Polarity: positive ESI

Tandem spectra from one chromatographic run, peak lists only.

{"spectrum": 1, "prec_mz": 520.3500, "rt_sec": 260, "mz": [85.0997, 105.0388, 112.9950, 124.0413, 135.0876, 136.0875, 137.0744, 142.0829, 173.0903, 173.1016, 179.0750, 190.0108, 266.1891, 275.0727, 290.1114, 291.1209, 308.1293, 378.2670, 406.2599, 408.7870, 438.3695, 520.3503], "intensity": [4, 9, 4, 5, 10, 3, 51, 3, 3, 3, 5, 3, 4, 6, 6, 3, 24, 11, 14, 5, 5, 100]}

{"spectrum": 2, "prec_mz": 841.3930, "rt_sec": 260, "mz": [115.0918, 138.1173, 150.0586, 196.1134, 209.1331, 231.0685, 298.2828, 344.1853, 366.1434, 379.1242, 380.3250, 516.4054, 523.3128, 544.1877, 592.2663, 679.6808, 689.8761, 743.3204, 781.3577, 824.2555, 827.3856, 841.3997], "intensity": [1, 1, 1, 1, 1, 1, 1, 1, 1, 1, 1, 1, 1, 2, 1, 1, 1, 1, 1, 1, 1, 100]}

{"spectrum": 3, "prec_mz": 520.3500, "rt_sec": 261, "mz": [84.0504, 105.0338, 107.0600, 135.0884, 137.0217, 137.0729, 173.0757, 194.0479, 199.0723, 216.0645, 218.0795, 229.1606, 234.0913, 257.9598, 290.1181, 308.1305, 309.1391, 314.3385, 378.2608, 415.3179, 502.3477, 520.3519], "intensity": [4, 7, 5, 5, 8, 68, 4, 3, 3, 5, 3, 4, 7, 5, 12, 5, 7, 4, 7, 6, 5, 100]}

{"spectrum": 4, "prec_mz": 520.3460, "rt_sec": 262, "mz": [92.0651, 98.0835, 107.0906, 109.1026, 136.0874, 137.0737, 138.0716, 194.0478, 220.2262, 248.1031, 291.1401, 335.1609, 361.2660, 377.2884, 378.2688, 406.2621, 423.3055, 440.3357, 444.8937, 452.9499, 486.3784, 520.3506], "intensity": [3, 4, 3, 3, 2, 69, 6, 5, 3, 3, 2, 2, 4, 2, 14, 9, 3, 3, 2, 3, 4, 100]}

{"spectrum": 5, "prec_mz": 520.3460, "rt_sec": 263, "mz": [77.0079, 103.0562, 105.0413, 114.0890, 125.0259, 137.0743, 138.0788, 138.0971, 139.0107, 152.0367, 181.0766, 233.1089, 261.7222, 266.1146, 308.1280, 335.1657, 356.0111, 406.2563, 425.8027, 443.8265, 502.3347, 520.3520], "intensity": [5, 4, 6, 4, 6, 44, 3, 3, 4, 4, 4, 4, 8, 4, 24, 4, 4, 6, 6, 5, 7, 100]}

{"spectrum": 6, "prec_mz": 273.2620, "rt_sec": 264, "mz": [62.0649, 71.0634, 71.0915, 85.1040, 85.1137, 87.0640, 88.0436, 115.9704, 122.9696, 130.9148, 131.9261, 132.9150, 147.9151, 184.9447, 212.2409, 212.2584, 213.2435, 213.2519, 230.2567, 231.2588, 232.2603, 255.2512], "intensity": [15, 4, 8, 10, 4, 7, 12, 4, 6, 8, 21, 4, 7, 4, 67, 24, 7, 9, 100, 37, 4, 29]}

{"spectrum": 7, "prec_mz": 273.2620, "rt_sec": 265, "mz": [62.0652, 71.0889, 87.0549, 88.0795, 129.1505, 130.9130, 131.9187, 132.9046, 135.0464, 147.9062, 147.9231, 150.9216, 160.1148, 165.9283, 173.0981, 198.9344, 212.2439, 221.7435, 230.2554, 231.2635, 244.1000, 255.2430], "intensity": [4, 4, 4, 5, 4, 11, 4, 23, 4, 7, 4, 7, 6, 9, 5, 4, 28, 5, 100, 33, 4, 23]}

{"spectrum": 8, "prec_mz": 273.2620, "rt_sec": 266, "mz": [69.0702, 71.0884, 84.0499, 91.0534, 95.0641, 95.0740, 120.9583, 131.9252, 132.9100, 134.9020, 138.9551, 148.9175, 161.0759, 165.9291, 168.9427, 189.0376, 189.0700, 209.1125, 212.2456, 230.2577, 231.2587, 232.2490], "intensity": [5, 14, 6, 9, 5, 7, 5, 16, 10, 5, 6, 11, 5, 9, 5, 5, 9, 5, 62, 100, 5, 5]}

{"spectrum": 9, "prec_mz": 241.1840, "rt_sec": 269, "mz": [55.0560, 69.0738, 71.0912, 74.0674, 79.0557, 86.0603, 88.0787, 89.0813, 91.0500, 95.0621, 102.0915, 102.0989, 107.0639, 116.1090, 119.0414, 124.0895, 130.1282, 158.1568, 194.1059, 196.1133, 200.2117, 201.2071], "intensity": [5, 6, 6, 6, 6, 6, 69, 15, 11, 8, 17, 12, 6, 12, 8, 8, 6, 6, 12, 12, 100, 20]}

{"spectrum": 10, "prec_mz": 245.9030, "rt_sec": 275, "mz": [104.9625, 110.0722, 116.0670, 122.0930, 124.0921, 128.0700, 132.9034, 132.9132, 147.1264, 147.9144, 149.9101, 150.9204, 154.1003, 162.1297, 166.9723, 167.9173, 178.0898, 185.9342, 190.9391, 193.1776, 193.9407, 199.1289], "intensity": [8, 9, 21, 8, 100, 9, 17, 23, 20, 11, 22, 11, 8, 12, 12, 30, 8, 8, 9, 11, 10, 8]}

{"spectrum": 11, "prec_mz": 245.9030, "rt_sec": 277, "mz": [102.9480, 105.0734, 107.0686, 115.0598, 124.0949, 125.1020, 130.9143, 131.0900, 132.9124, 138.9702, 147.9145, 149.9138, 149.9241, 150.9200, 153.0769, 167.9224, 170.0242, 172.1070, 191.0002, 199.1331, 205.0797, 215.0956], "intensity": [7, 6, 7, 5, 100, 11, 5, 5, 11, 5, 5, 23, 6, 15, 5, 6, 5, 5, 10, 5, 12, 5]}

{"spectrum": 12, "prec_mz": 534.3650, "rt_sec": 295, "mz": [87.0739, 95.0507, 123.1213, 124.0426, 135.1211, 137.0741, 138.0657, 152.1074, 266.1192, 290.1171, 307.8513, 308.1257, 308.1518, 344.6571, 365.1984, 392.2948, 402.2855, 420.2750, 457.8167, 474.8251, 475.7344, 515.3427], "intensity": [9, 7, 6, 8, 6, 100, 7, 8, 10, 12, 7, 20, 11, 15, 8, 17, 16, 20, 10, 21, 6, 6]}

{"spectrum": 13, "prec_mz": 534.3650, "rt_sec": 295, "mz": [135.1125, 137.0731, 137.1231, 142.0787, 142.0894, 147.0621, 195.0590, 248.1116, 278.0345, 290.1126, 296.1716, 308.1321, 315.3459, 393.2913, 400.2289, 402.1950, 420.2774, 456.8033, 457.8193, 463.2434, 474.8276, 534.3652], "intensity": [3, 27, 5, 3, 3, 6, 3, 3, 2, 3, 3, 23, 3, 5, 3, 2, 10, 3, 2, 3, 5, 100]}

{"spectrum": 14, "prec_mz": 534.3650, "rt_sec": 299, "mz": [107.0897, 123.1175, 137.0751, 147.0597, 152.0375, 227.0407, 251.1247, 272.1141, 290.1136, 291.1353, 308.1131, 308.1317, 308.3282, 309.1387, 392.2911, 420.3133, 456.8195, 458.8061, 475.8240, 496.5790, 517.3691, 534.3721], "intensity": [2, 1, 42, 1, 3, 2, 1, 2, 3, 3, 3, 4, 2, 2, 5, 2, 2, 3, 3, 4, 2, 100]}

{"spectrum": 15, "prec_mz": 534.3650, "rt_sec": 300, "mz": [109.0894, 137.0732, 138.0761, 141.1057, 153.1205, 166.0842, 176.1529, 209.0999, 290.1119, 290.1293, 308.1352, 309.1087, 332.9359, 376.0528, 392.2818, 393.3078, 403.2650, 420.2808, 421.2856, 456.8158, 458.8122, 534.3644], "intensity": [2, 41, 2, 3, 2, 3, 2, 2, 3, 2, 13, 5, 2, 7, 4, 4, 4, 8, 3, 3, 7, 100]}

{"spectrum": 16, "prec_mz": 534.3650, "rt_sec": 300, "mz": [56.0530, 137.0741, 138.0785, 147.0581, 148.0522, 181.1807, 278.8836, 290.1159, 302.0326, 305.9431, 308.1230, 308.1410, 336.3432, 392.2855, 420.2738, 456.8168, 457.8098, 467.9536, 468.2343, 475.1645, 517.3606, 534.3658], "intensity": [2, 47, 5, 3, 2, 2, 2, 7, 2, 2, 6, 17, 2, 4, 7, 7, 2, 2, 2, 2, 2, 100]}

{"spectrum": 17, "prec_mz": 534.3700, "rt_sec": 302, "mz": [95.0870, 119.0957, 136.9357, 137.0733, 137.0835, 171.1243, 184.1003, 201.1606, 290.1207, 308.1212, 392.2894, 415.7164, 420.2876, 424.2458, 434.4136, 457.8222, 474.4620, 474.8240, 490.4774, 498.3454, 499.3403, 514.3400], "intensity": [26, 15, 19, 100, 32, 20, 17, 15, 40, 97, 37, 16, 19, 21, 28, 20, 19, 95, 54, 17, 16, 16]}

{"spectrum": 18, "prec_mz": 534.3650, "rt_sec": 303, "mz": [79.0605, 106.0287, 108.0439, 137.0742, 179.0905, 195.1146, 214.1516, 230.7539, 265.8788, 266.1204, 266.1355, 285.0419, 290.1150, 294.9266, 308.1286, 392.2865, 401.9767, 403.1958, 448.2349, 456.8047, 475.8169, 534.3625], "intensity": [3, 4, 4, 31, 4, 3, 4, 3, 5, 5, 4, 4, 3, 3, 12, 6, 3, 4, 4, 10, 8, 100]}

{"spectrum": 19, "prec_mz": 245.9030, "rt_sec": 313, "mz": [66.0372, 80.0554, 95.0604, 95.0876, 104.0653, 124.0930, 130.9240, 132.9049, 132.9197, 140.9094, 147.0164, 148.0932, 148.9563, 149.9168, 150.9181, 162.9755, 164.9570, 172.0802, 216.0920], "intensity": [5, 9, 6, 8, 5, 100, 7, 6, 5, 6, 5, 20, 5, 23, 10, 5, 6, 5, 6]}

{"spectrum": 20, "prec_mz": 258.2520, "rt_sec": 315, "mz": [62.0644, 69.0717, 72.0485, 80.0594, 84.0525, 85.1065, 96.0920, 118.0429, 118.0986, 118.9276, 123.0655, 128.0698, 138.9609, 139.9927, 160.0751, 187.1577, 212.2448, 212.2553, 230.2522, 231.2592, 240.2404, 241.2326], "intensity": [18, 10, 100, 6, 6, 34, 12, 10, 7, 6, 9, 6, 6, 6, 7, 6, 35, 11, 73, 27, 33, 31]}

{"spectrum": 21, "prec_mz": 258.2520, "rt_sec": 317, "mz": [71.0901, 72.0491, 73.0523, 73.0596, 75.0354, 83.0916, 85.1087, 86.0662, 118.9263, 122.9630, 138.9565, 139.9550, 156.9928, 157.9707, 200.9281, 212.2452, 214.0784, 230.2549, 231.2519, 231.2687, 240.2397, 240.2740], "intensity": [22, 81, 5, 5, 5, 5, 23, 13, 6, 5, 10, 5, 5, 5, 5, 64, 5, 51, 6, 16, 100, 7]}

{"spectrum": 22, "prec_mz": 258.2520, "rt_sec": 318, "mz": [71.0903, 72.0484, 72.0913, 80.0592, 86.0646, 91.0605, 100.1213, 103.0588, 109.0802, 116.9170, 122.9581, 124.0910, 130.0805, 135.1077, 145.0810, 198.9438, 203.9090, 212.2462, 212.2657, 230.2555, 232.2629, 240.2431], "intensity": [14, 100, 4, 7, 11, 6, 5, 6, 5, 5, 12, 5, 4, 4, 5, 5, 5, 14, 5, 71, 4, 46]}

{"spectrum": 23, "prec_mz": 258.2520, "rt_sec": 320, "mz": [113.0434, 120.9621, 140.9147, 145.0892, 156.9673, 159.0053, 167.0629, 180.9288, 186.2281, 189.1108, 200.9032, 200.9305, 212.0198, 212.2426, 213.2392, 218.1099, 227.0944, 230.2543, 240.2400, 241.2384, 252.8503], "intensity": [5, 6, 4, 5, 4, 6, 5, 5, 6, 4, 6, 11, 11, 21, 11, 6, 6, 100, 90, 9, 4]}

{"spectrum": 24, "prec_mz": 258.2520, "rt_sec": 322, "mz": [57.0756, 71.0910, 72.0482, 81.0699, 85.1045, 86.0664, 140.9522, 147.1234, 148.0967, 149.1001, 156.9743, 157.9723, 164.9360, 168.0629, 169.1118, 174.1042, 198.9268, 212.2482, 230.2520, 231.2588, 231.2719, 240.2410], "intensity": [7, 24, 100, 7, 7, 12, 12, 10, 8, 7, 8, 16, 7, 7, 11, 20, 15, 38, 78, 14, 10, 14]}

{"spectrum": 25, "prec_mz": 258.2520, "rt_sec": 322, "mz": [52.9215, 62.0655, 71.0898, 72.0498, 72.0960, 86.1091, 90.0579, 95.0936, 117.0746, 118.9265, 142.0857, 145.0816, 152.9296, 188.1192, 197.1246, 212.2443, 225.0549, 230.2547, 231.2512, 240.2386, 241.2442, 246.1184], "intensity": [4, 13, 16, 62, 4, 4, 4, 4, 4, 5, 5, 4, 4, 8, 5, 31, 5, 100, 4, 21, 9, 8]}

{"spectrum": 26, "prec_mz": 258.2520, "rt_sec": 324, "mz": [71.0892, 72.0486, 72.0927, 74.0523, 85.1053, 108.0830, 120.9661, 127.0572, 138.9505, 138.9592, 140.0530, 145.0869, 145.0961, 158.1011, 180.9180, 198.9387, 212.2262, 212.2453, 213.2459, 217.1012, 230.2577, 230.2798], "intensity": [11, 100, 7, 6, 30, 7, 9, 6, 6, 22, 27, 17, 5, 6, 5, 13, 9, 53, 8, 7, 81, 27]}

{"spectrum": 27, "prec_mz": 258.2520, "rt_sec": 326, "mz": [71.0903, 72.0477, 72.0705, 72.0902, 73.0500, 85.1036, 85.1108, 86.0635, 90.0601, 92.0520, 107.0518, 129.0659, 200.9902, 212.2418, 213.2406, 213.2539, 225.8659, 230.2560, 231.2587, 232.2575, 240.2424, 242.2469], "intensity": [50, 76, 10, 6, 10, 6, 7, 9, 6, 9, 6, 17, 6, 28, 6, 7, 6, 57, 12, 6, 100, 8]}

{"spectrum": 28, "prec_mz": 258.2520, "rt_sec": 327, "mz": [70.0650, 71.0901, 72.0479, 85.1032, 90.0622, 96.0953, 104.0519, 127.0710, 129.0670, 150.0857, 157.0913, 182.9136, 196.2094, 201.7848, 212.2349, 212.2525, 219.1699, 227.0870, 230.2521, 240.0188, 240.2398, 241.2432], "intensity": [5, 30, 100, 30, 18, 5, 6, 6, 5, 5, 6, 9, 6, 6, 11, 10, 7, 5, 67, 7, 75, 16]}

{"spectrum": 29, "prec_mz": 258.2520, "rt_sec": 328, "mz": [57.0734, 62.0589, 71.0863, 72.0477, 107.0819, 138.9595, 140.0549, 143.0748, 144.0114, 181.1109, 182.0975, 188.1196, 212.0440, 212.2485, 213.2451, 227.1501, 230.2572, 231.2520, 232.2545, 240.2406, 240.2745, 241.9951], "intensity": [14, 6, 11, 100, 14, 7, 14, 13, 8, 7, 7, 7, 7, 83, 18, 9, 91, 18, 8, 53, 14, 7]}

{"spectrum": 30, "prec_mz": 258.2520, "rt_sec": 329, "mz": [57.0733, 71.0882, 72.0486, 73.0491, 73.0574, 85.1064, 86.1067, 87.0660, 104.0304, 105.0749, 107.0630, 130.0752, 181.9156, 200.9308, 212.2437, 213.0738, 213.2547, 220.1190, 230.2537, 231.2615, 240.2404, 241.2491], "intensity": [7, 13, 19, 13, 4, 27, 4, 4, 4, 5, 4, 4, 4, 8, 38, 7, 4, 7, 100, 7, 47, 12]}

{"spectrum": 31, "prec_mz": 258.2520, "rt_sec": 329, "mz": [58.0687, 62.0639, 71.0894, 72.0469, 83.0930, 90.0548, 110.0701, 130.0847, 138.9520, 144.0091, 145.1012, 198.9361, 200.9210, 212.2455, 215.0978, 229.1126, 230.2562, 231.2511, 232.2660, 236.9593, 240.2471, 241.2468], "intensity": [4, 7, 12, 100, 4, 4, 4, 4, 4, 4, 6, 4, 14, 24, 4, 4, 76, 4, 4, 4, 19, 8]}

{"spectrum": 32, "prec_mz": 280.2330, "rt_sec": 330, "mz": [79.0572, 117.0612, 124.0880, 135.9113, 143.0889, 149.9086, 155.0865, 158.9166, 167.0749, 170.9240, 180.9196, 181.0984, 187.0332, 194.1030, 199.9404, 200.9267, 201.0541, 201.1763, 206.0901, 217.1532, 220.9175, 250.1568], "intensity": [30, 57, 46, 27, 30, 26, 44, 38, 29, 30, 83, 30, 31, 32, 34, 37, 100, 46, 36, 38, 29, 36]}

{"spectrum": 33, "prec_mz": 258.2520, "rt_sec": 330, "mz": [71.0885, 72.0471, 84.9649, 85.1030, 86.0634, 107.0554, 108.0573, 140.0548, 157.0155, 159.1144, 180.9237, 181.1074, 186.1285, 198.9386, 200.9350, 212.2437, 217.1168, 230.2548, 231.2632, 234.1362, 240.2320], "intensity": [34, 100, 5, 19, 12, 7, 13, 6, 8, 6, 22, 6, 6, 5, 11, 13, 8, 77, 13, 7, 23]}

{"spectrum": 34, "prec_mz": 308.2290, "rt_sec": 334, "mz": [91.0592, 137.1066, 192.8754, 207.8868, 209.8812, 210.8827, 211.8715, 211.8799, 211.8938, 221.2029, 225.9019, 227.8922, 228.8926, 229.8867, 245.9041, 250.9062], "intensity": [1, 1, 2, 3, 100, 19, 1, 1, 3, 1, 1, 44, 7, 2, 4, 8]}

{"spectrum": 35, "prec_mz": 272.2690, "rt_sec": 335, "mz": [62.0577, 71.0884, 86.0629, 87.0521, 93.0739, 99.0467, 107.0864, 152.9125, 160.1051, 169.0806, 179.1131, 184.0343, 193.0909, 212.0198, 212.2460, 213.2487, 230.2582, 230.2928, 231.2584, 232.2628, 240.0126, 258.1567], "intensity": [10, 5, 18, 4, 8, 3, 2, 5, 2, 6, 5, 5, 3, 3, 30, 7, 100, 4, 20, 5, 7, 3]}

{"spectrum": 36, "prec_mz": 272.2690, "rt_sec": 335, "mz": [53.9424, 62.0633, 71.0885, 85.1059, 86.0642, 87.0473, 87.0608, 131.9242, 132.9102, 146.0443, 157.0198, 166.9457, 179.1152, 184.0275, 184.2132, 212.2433, 213.2458, 227.1245, 230.2573, 231.2572, 236.8862, 240.0111], "intensity": [1, 4, 5, 5, 6, 9, 1, 3, 3, 2, 3, 2, 4, 5, 1, 22, 17, 2, 100, 13, 1, 3]}

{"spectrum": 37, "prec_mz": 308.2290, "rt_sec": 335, "mz": [105.0716, 192.8774, 198.9357, 207.8850, 209.8813, 210.8860, 211.0488, 211.8682, 211.8833, 225.8938, 227.8912, 228.8934, 245.8971, 246.9194, 250.9084, 251.9050, 268.9337], "intensity": [1, 1, 1, 5, 100, 15, 1, 4, 1, 2, 36, 7, 4, 2, 7, 1, 2]}

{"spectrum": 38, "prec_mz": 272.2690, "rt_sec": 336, "mz": [64.0696, 71.0880, 85.1054, 87.0479, 107.0848, 129.0626, 142.0755, 150.9240, 156.0522, 179.1086, 196.0999, 202.0340, 212.0257, 212.1807, 212.2457, 213.2414, 229.1535, 230.2547, 231.2608, 240.0220, 254.2532, 255.2516], "intensity": [1, 2, 2, 3, 1, 2, 1, 2, 4, 1, 1, 2, 2, 1, 32, 2, 1, 100, 12, 2, 1, 4]}

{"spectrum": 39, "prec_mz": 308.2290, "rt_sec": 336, "mz": [192.8776, 207.8860, 209.8813, 210.8845, 211.8848, 225.9006, 227.8913, 228.8955, 245.8818, 245.9119, 246.9220, 250.9107, 268.9213], "intensity": [7, 2, 100, 16, 1, 1, 25, 4, 1, 3, 1, 5, 5]}

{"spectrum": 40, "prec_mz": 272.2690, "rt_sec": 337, "mz": [71.0902, 85.1045, 86.0648, 87.0498, 132.9103, 147.9105, 150.9109, 150.9240, 183.9973, 212.0297, 212.2443, 213.0308, 213.2490, 216.0197, 230.2566, 231.2587, 254.2546], "intensity": [2, 2, 6, 8, 2, 3, 1, 2, 2, 3, 27, 1, 7, 1, 100, 11, 6]}

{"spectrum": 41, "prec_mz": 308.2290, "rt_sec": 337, "mz": [128.0650, 192.8752, 193.8742, 207.8875, 209.8819, 210.8849, 211.8786, 213.8467, 227.8908, 228.8952, 229.8881, 245.9008, 246.9010, 250.9141, 251.9144], "intensity": [1, 4, 2, 5, 100, 15, 3, 1, 40, 3, 1, 3, 3, 5, 2]}

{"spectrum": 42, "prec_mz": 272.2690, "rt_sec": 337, "mz": [85.1023, 85.1110, 86.0638, 87.0477, 87.0596, 87.0685, 113.0455, 118.0748, 130.0411, 140.0583, 144.0907, 146.0879, 148.9325, 150.9213, 165.0815, 180.9217, 212.2478, 213.2508, 230.2563, 231.2616, 254.2653, 256.1255], "intensity": [4, 2, 3, 9, 4, 2, 1, 2, 1, 2, 1, 1, 1, 2, 3, 1, 19, 6, 100, 16, 2, 2]}

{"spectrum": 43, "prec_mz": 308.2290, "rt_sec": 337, "mz": [105.0734, 146.1397, 153.0654, 190.9322, 192.8804, 207.8919, 209.8812, 210.8839, 211.8795, 212.2182, 227.8918, 228.8981, 229.8869, 245.9016, 250.9076], "intensity": [1, 1, 4, 1, 2, 1, 100, 16, 3, 2, 27, 3, 4, 1, 6]}

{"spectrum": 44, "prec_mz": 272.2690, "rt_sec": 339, "mz": [57.0737, 71.0892, 85.1090, 86.0635, 87.0483, 96.9428, 122.0766, 128.9179, 131.9215, 147.0636, 147.9209, 149.9453, 156.0788, 165.9401, 168.9344, 184.0363, 206.1169, 212.2438, 230.2546, 231.2582, 254.2582, 254.2963], "intensity": [2, 2, 2, 6, 10, 2, 2, 2, 2, 2, 2, 2, 2, 2, 2, 2, 4, 52, 100, 21, 2, 2]}

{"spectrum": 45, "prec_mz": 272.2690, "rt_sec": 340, "mz": [71.0894, 87.0517, 115.0553, 128.0690, 133.9075, 140.0559, 141.0601, 147.9180, 149.9272, 150.9224, 155.0948, 157.0853, 159.0244, 165.9259, 187.9184, 212.2452, 213.2512, 230.2578, 231.2580, 232.2726, 254.2464, 255.2580], "intensity": [7, 5, 3, 4, 3, 4, 3, 4, 3, 8, 2, 3, 3, 4, 7, 33, 6, 100, 12, 3, 5, 3]}

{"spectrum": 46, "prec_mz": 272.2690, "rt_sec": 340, "mz": [86.0652, 92.0571, 113.9693, 130.9155, 131.0661, 131.9212, 132.9159, 133.0673, 148.1012, 148.9233, 150.9198, 156.0818, 168.0454, 185.0524, 187.0187, 188.0900, 193.9201, 196.9196, 212.2479, 230.2549, 240.0191, 254.2540], "intensity": [14, 7, 5, 8, 17, 5, 9, 5, 7, 6, 9, 6, 5, 6, 6, 5, 7, 14, 44, 100, 8, 10]}

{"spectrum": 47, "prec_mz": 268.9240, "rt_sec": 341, "mz": [71.0901, 86.0659, 87.0434, 87.0495, 107.0671, 148.9137, 183.0362, 186.0230, 203.0938, 212.2460, 230.2557, 254.2499], "intensity": [10, 17, 5, 6, 5, 8, 7, 6, 7, 45, 100, 5]}

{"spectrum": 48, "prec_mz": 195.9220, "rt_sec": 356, "mz": [63.0074, 78.9881, 97.0701, 107.0573, 115.9065, 115.9702, 120.9418, 124.1186, 138.9562, 139.9588, 140.9514, 141.0742, 156.9688, 165.0770, 167.0901, 179.0842], "intensity": [10, 27, 9, 9, 9, 10, 19, 14, 100, 15, 9, 10, 53, 9, 9, 14]}

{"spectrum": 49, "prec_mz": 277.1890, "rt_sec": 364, "mz": [107.0585, 123.0489, 129.0720, 132.9101, 133.9185, 134.9233, 135.0821, 149.9127, 150.9158, 151.9308, 152.9134, 154.9082, 167.9208, 168.9321, 169.1887, 173.0589, 179.1171, 180.1176, 201.0575, 219.1429, 235.1797, 236.1783], "intensity": [10, 19, 9, 82, 87, 16, 16, 93, 54, 22, 9, 17, 60, 21, 11, 8, 100, 20, 27, 20, 36, 10]}

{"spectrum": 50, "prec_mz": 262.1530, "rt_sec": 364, "mz": [77.0434, 77.0815, 115.0556, 128.0705, 132.0651, 133.9267, 146.1007, 148.0775, 158.0959, 186.0976, 187.1075, 188.1140, 202.1365, 203.1354, 216.1488, 219.1319, 232.1069, 233.1101, 234.1123, 246.1224, 247.1257, 262.1514], "intensity": [7, 3, 4, 4, 3, 3, 5, 3, 3, 19, 12, 14, 8, 16, 3, 2, 19, 5, 4, 100, 59, 37]}

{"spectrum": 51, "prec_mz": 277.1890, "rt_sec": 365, "mz": [79.0589, 91.0533, 123.0499, 129.0786, 131.0845, 132.9111, 133.9159, 134.9225, 144.0989, 149.9130, 150.9182, 151.9246, 167.9237, 168.9286, 174.1117, 177.9038, 179.1129, 180.1164, 185.9355, 217.1651, 219.1442, 235.1793], "intensity": [13, 7, 15, 8, 14, 91, 97, 9, 7, 91, 23, 11, 24, 10, 9, 11, 100, 15, 7, 13, 16, 91]}

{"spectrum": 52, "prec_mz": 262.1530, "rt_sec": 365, "mz": [105.0345, 117.0612, 117.0755, 130.0695, 131.0795, 132.9080, 145.0719, 146.0614, 172.0810, 173.0927, 186.1003, 187.1019, 202.1315, 203.1392, 205.0784, 205.1110, 206.0919, 232.1058, 244.0986, 246.1210, 247.1275, 262.1509], "intensity": [3, 3, 4, 3, 4, 7, 8, 3, 9, 6, 11, 11, 6, 18, 3, 4, 6, 9, 4, 100, 25, 4]}

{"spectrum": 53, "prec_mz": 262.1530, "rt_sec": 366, "mz": [117.0749, 120.0585, 128.0585, 144.0824, 145.0649, 146.0683, 147.0845, 162.1059, 168.9388, 187.1013, 188.0695, 188.1179, 202.1295, 203.1378, 204.1359, 232.1027, 246.1208, 246.1737, 247.1229, 247.1444, 247.1949, 248.1303], "intensity": [5, 3, 9, 4, 6, 3, 3, 4, 4, 16, 7, 4, 10, 27, 4, 23, 100, 4, 24, 9, 3, 9]}

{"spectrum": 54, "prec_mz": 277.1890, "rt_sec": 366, "mz": [91.0559, 92.8732, 117.0714, 123.0480, 129.0771, 132.9081, 133.9181, 149.9126, 150.9063, 150.9210, 151.9276, 163.0768, 167.9207, 168.0368, 168.9277, 173.0659, 179.1136, 201.0511, 202.0608, 220.1113, 235.1776, 236.1812], "intensity": [10, 24, 17, 12, 16, 71, 100, 51, 14, 45, 19, 9, 41, 7, 9, 9, 79, 25, 14, 8, 51, 13]}

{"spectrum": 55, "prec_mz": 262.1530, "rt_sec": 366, "mz": [74.0643, 93.0761, 93.1048, 117.0713, 118.0783, 131.0764, 145.0680, 147.0445, 150.9249, 160.1139, 174.1335, 186.1037, 187.1025, 200.1238, 202.1306, 203.1348, 221.1411, 232.1030, 233.1069, 246.1190, 247.1284, 262.1492], "intensity": [5, 4, 6, 11, 13, 6, 7, 6, 6, 6, 7, 17, 21, 7, 6, 20, 5, 24, 8, 100, 37, 25]}

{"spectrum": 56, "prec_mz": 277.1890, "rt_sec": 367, "mz": [77.0443, 107.0539, 119.0868, 121.0301, 123.0489, 131.0895, 132.9104, 133.1469, 133.9149, 135.0483, 135.0880, 149.9125, 150.9129, 150.9256, 151.9242, 156.9022, 167.9205, 168.9278, 179.1138, 201.0542, 220.1414, 235.1809], "intensity": [9, 7, 11, 10, 8, 23, 100, 9, 97, 11, 8, 88, 22, 29, 27, 9, 41, 13, 45, 8, 10, 27]}

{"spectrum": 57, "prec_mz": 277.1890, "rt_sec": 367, "mz": [91.0627, 105.0715, 132.9091, 133.1068, 133.9163, 134.9152, 149.9125, 150.0717, 150.9184, 151.9281, 167.9260, 168.9327, 169.9326, 177.9124, 179.1153, 180.1218, 180.9250, 195.9214, 198.9388, 201.0538, 219.1447, 235.1778], "intensity": [13, 8, 39, 19, 100, 11, 58, 9, 45, 23, 46, 9, 7, 7, 23, 8, 26, 11, 8, 9, 23, 24]}

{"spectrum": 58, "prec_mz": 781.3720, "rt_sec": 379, "mz": [85.0281, 93.0743, 149.0653, 196.9803, 211.1387, 251.2178, 262.0592, 321.9992, 338.9019, 379.1645, 468.3970, 522.1813, 551.1058, 560.5702, 612.2467, 648.3950, 706.8510, 707.3478, 723.2765, 775.5623, 775.9246, 781.3793], "intensity": [1, 1, 1, 3, 1, 2, 1, 1, 1, 2, 4, 1, 1, 1, 1, 1, 2, 2, 1, 2, 2, 100]}

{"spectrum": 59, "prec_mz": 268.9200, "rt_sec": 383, "mz": [68.0558, 70.0628, 72.0517, 81.0766, 88.0792, 94.0483, 95.0865, 103.0603, 106.0586, 122.0988, 130.9069, 155.0924, 171.1314, 198.9410, 224.1221, 228.2389, 255.1757], "intensity": [6, 7, 5, 5, 100, 9, 5, 6, 5, 5, 7, 6, 7, 5, 5, 5, 8]}

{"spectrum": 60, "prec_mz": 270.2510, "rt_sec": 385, "mz": [70.0705, 79.0599, 81.0714, 88.0782, 89.0833, 93.0364, 93.0754, 95.0889, 132.9145, 135.0860, 136.0826, 157.1134, 183.0923, 230.2482], "intensity": [15, 4, 6, 100, 9, 14, 7, 4, 6, 5, 5, 5, 5, 6]}

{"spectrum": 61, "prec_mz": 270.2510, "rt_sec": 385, "mz": [67.0563, 70.0704, 88.0801, 89.0847, 92.0525, 95.0863, 96.0871, 105.0782, 109.1055, 132.9132, 146.0647, 148.0877, 149.0898, 163.0466, 169.0838, 198.9344, 201.9202, 212.1530, 225.1503, 230.1207, 240.1617, 254.0984], "intensity": [4, 9, 100, 13, 13, 7, 4, 5, 11, 9, 4, 4, 4, 5, 5, 4, 4, 6, 9, 4, 4, 6]}

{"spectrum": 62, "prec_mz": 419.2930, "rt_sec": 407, "mz": [95.0897, 133.1062, 137.1002, 143.0697, 155.0706, 167.9266, 185.1020, 289.2008, 293.1453, 294.1495, 320.8809, 335.1707, 335.1912, 341.2786, 373.0658, 419.2888], "intensity": [8, 6, 6, 5, 7, 6, 7, 5, 11, 6, 7, 5, 5, 8, 6, 100]}

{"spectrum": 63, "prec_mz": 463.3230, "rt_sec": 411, "mz": [89.0449, 91.0620, 105.0734, 107.0895, 110.1132, 111.0459, 119.0922, 129.0766, 135.0880, 145.1098, 155.0910, 157.1150, 169.1068, 178.0838, 185.1417, 193.1126, 195.1210, 197.1391, 211.1531, 213.1721, 249.1742, 377.2018], "intensity": [46, 92, 61, 60, 45, 72, 69, 100, 47, 66, 49, 63, 44, 65, 95, 46, 59, 78, 49, 77, 47, 91]}
